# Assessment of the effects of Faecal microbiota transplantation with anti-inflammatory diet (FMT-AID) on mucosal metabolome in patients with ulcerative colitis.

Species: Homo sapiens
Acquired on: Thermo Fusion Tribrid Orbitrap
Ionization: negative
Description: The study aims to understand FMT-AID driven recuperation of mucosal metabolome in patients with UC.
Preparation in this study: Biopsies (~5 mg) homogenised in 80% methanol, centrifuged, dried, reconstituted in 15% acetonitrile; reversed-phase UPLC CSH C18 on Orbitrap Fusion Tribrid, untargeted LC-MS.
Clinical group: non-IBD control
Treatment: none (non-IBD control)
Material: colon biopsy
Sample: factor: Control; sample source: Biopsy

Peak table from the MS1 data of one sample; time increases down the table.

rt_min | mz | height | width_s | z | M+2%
9.55 | 311.187 | 7.8e4 | 11 | - | -
9.55 | 315.182 | 4.0e4 | 7 | - | -
9.55 | 202.997 | 3.7e4 | 55 | - | -
9.55 | 211.134 | 2.5e4 | 18 | - | -
9.55 | 323.186 | 2.0e4 | 11 | - | -
9.55 | 365.197 | 1.3e4 | 12 | - | -
9.55 | 217.145 | 1.2e4 | 11 | - | -
9.58 | 377.159 | 8.8e4 | 9 | - | -
9.58 | 227.129 | 8.6e4 | 11 | - | -
9.58 | 329.153 | 7.7e4 | 7 | - | -
9.58 | 355.177 | 6.1e4 | 9 | - | -
9.58 | 195.139 | 6.0e4 | 7 | - | -
9.58 | 209.155 | 4.2e4 | 10 | - | -
9.58 | 255.080 | 3.4e4 | 7 | - | -
9.58 | 311.150 | 2.7e4 | 7 | - | -
9.58 | 325.149 | 2.7e4 | 12 | - | -
9.61 | 213.150 | 8.4e4 | 9 | - | -
9.61 | 232.059 | 8.3e4 | 61 | 2 | -
9.61 | 210.077 | 6.5e4 | 7 | - | -
9.61 | 221.947 | 6.2e4 | 20 | - | -
9.61 | 310.931 | 5.2e4 | 21 | - | -
9.61 | 339.182 | 3.9e4 | 10 | - | -
9.61 | 325.202 | 3.7e4 | 14 | - | -
9.61 | 327.218 | 2.6e4 | 48 | - | -
9.61 | 378.919 | 2.6e4 | 16 | - | -
9.61 | 260.916 | 2.6e4 | 16 | - | -
9.61 | 246.075 | 2.4e4 | 62 | - | -
9.61 | 146.966 | 2.0e4 | 23 | - | -
9.61 | 235.926 | 2.0e4 | 21 | - | -
9.61 | 328.904 | 1.9e4 | 18 | - | -
9.61 | 299.187 | 1.7e4 | 14 | - | -
9.61 | 279.160 | 1.7e4 | 16 | - | -
9.61 | 481.299 | 1.6e4 | 14 | - | -
9.61 | 164.927 | 1.4e4 | 30 | - | -
9.61 | 134.894 | 1.3e4 | 9 | - | -
9.61 | 185.038 | 1.3e4 | 57 | - | -
9.61 | 455.265 | 9.4e3 | 18 | - | -
9.61 | 68.996 | 8.3e3 | 18 | - | -
9.63 | 230.997 | 9.1e4 | 52 | - | -
9.63 | 514.285 | 8.6e4 | 29 | - | -
